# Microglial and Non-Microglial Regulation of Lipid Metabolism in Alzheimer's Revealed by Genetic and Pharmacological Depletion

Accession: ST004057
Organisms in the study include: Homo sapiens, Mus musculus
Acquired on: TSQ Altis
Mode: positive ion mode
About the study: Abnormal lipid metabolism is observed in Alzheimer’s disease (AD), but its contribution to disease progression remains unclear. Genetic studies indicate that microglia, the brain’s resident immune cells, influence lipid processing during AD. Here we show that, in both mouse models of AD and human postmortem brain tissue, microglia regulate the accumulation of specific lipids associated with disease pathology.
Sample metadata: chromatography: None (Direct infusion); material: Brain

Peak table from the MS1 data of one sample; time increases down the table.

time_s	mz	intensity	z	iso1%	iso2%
41	604.6	2.7e5	-	-	-
41	829.6	2.7e5	-	-	-
41	599.9	2.6e5	-	-	-
41	728.7	2.6e5	-	-	-
41	993.6	2.5e5	-	-	-
41	942.2	2.5e5	-	-	-
41	984.6	2.5e5	-	-	-
41	719.6	2.4e5	-	-	-
41	584.2	2.4e5	-	-	-
41	568.0	2.4e5	-	-	-
41	591.8	2.4e5	-	-	-
41	886.4	2.1e5	-	-	-
41	611.6	2.1e5	-	-	-
41	955.1	2.0e5	-	-	-
41	964.9	1.7e5	-	-	-
42	907.6	3.0e5	-	-	-
42	655.2	3.0e5	-	-	-
42	898.3	3.0e5	-	-	-
42	689.1	2.9e5	-	-	-
42	939.7	2.9e5	-	-	-
42	763.0	2.7e5	-	-	-
42	884.8	2.6e5	-	-	-
42	906.1	2.6e5	-	-	-
42	910.9	2.6e5	-	-	-
42	988.5	2.5e5	-	-	-
42	623.5	2.4e5	-	-	-
42	875.4	2.4e5	-	-	-
42	609.9	2.4e5	-	-	-
42	534.1	2.2e5	-	-	-
42	620.3	1.6e5	-	-	-
42	674.1	2.9e5	-	-	-
42	878.6	2.8e5	-	-	-
42	914.4	2.8e5	-	-	-
42	885.8	2.8e5	1	73	-
42	580.7	2.6e5	-	-	-
42	703.6	2.6e5	-	-	-
42	665.9	2.6e5	-	-	-
42	921.0	2.6e5	-	-	-
42	709.5	2.5e5	-	-	-
42	674.9	2.5e5	-	-	-
42	883.9	2.5e5	-	-	-
42	959.3	2.4e5	-	-	-
42	700.9	2.4e5	-	-	-
42	982.0	2.2e5	-	-	-
42	892.8	2.1e5	-	-	-
42	937.1	2.0e5	-	-	-
42	975.3	2.0e5	-	-	-
42	970.1	2.0e5	-	-	-
42	706.0	1.7e5	-	-	-
42	950.2	1.7e5	-	-	-
43	751.1	3.1e5	-	-	-
43	585.6	3.1e5	-	-	-
43	587.9	3.0e5	-	-	-
43	899.6	2.9e5	-	-	-
43	624.5	2.8e5	-	-	-
43	641.4	2.7e5	-	-	-
43	863.3	2.7e5	-	-	-
43	532.4	2.6e5	-	-	-
43	869.6	2.6e5	-	-	-
43	891.1	2.5e5	-	-	-
43	553.5	2.5e5	-	-	-
43	687.8	2.5e5	-	-	-
43	998.2	2.4e5	-	-	-
43	933.8	2.3e5	-	-	-
43	870.5	2.3e5	-	-	-
43	579.2	2.2e5	-	-	-
43	728.2	1.6e5	-	-	-
43	968.6	1.6e5	-	-	-
43	615.3	3.0e5	-	-	-
43	518.2	2.9e5	-	-	-
43	601.9	2.4e5	-	-	-
43	556.0	2.3e5	-	-	-
43	934.4	2.3e5	-	-	-
43	521.3	2.3e5	-	-	-
43	895.0	2.2e5	-	-	-
43	772.1	2.2e5	-	-	-
43	677.0	2.1e5	-	-	-
44	915.6	2.9e5	-	-	-
44	604.3	2.7e5	-	-	-
44	594.1	2.6e5	-	-	-
44	536.3	2.5e5	-	-	-
44	850.9	2.2e5	-	-	-
44	924.3	2.1e5	-	-	-
44	986.8	1.9e5	-	-	-
44	655.5	1.7e5	-	-	-
44	956.1	1.5e5	-	-	-
45	601.4	2.8e5	-	-	-
45	749.0	2.5e5	-	-	-
45	988.9	2.2e5	-	-	-
45	874.6	2.0e5	-	-	-
45	570.7	1.7e5	-	-	-
45	526.6	1.1e5	-	-	-
45	839.1	2.7e5	-	-	-
45	939.3	1.5e5	-	-	-
45	716.0	1.4e5	-	-	-
45	871.8	1.3e5	-	-	-
46	568.0	2.2e5	-	-	-
46	568.7	1.2e5	-	-	-
46	633.7	1.2e5	-	-	-
47	514.9	1.6e5	-	-	-
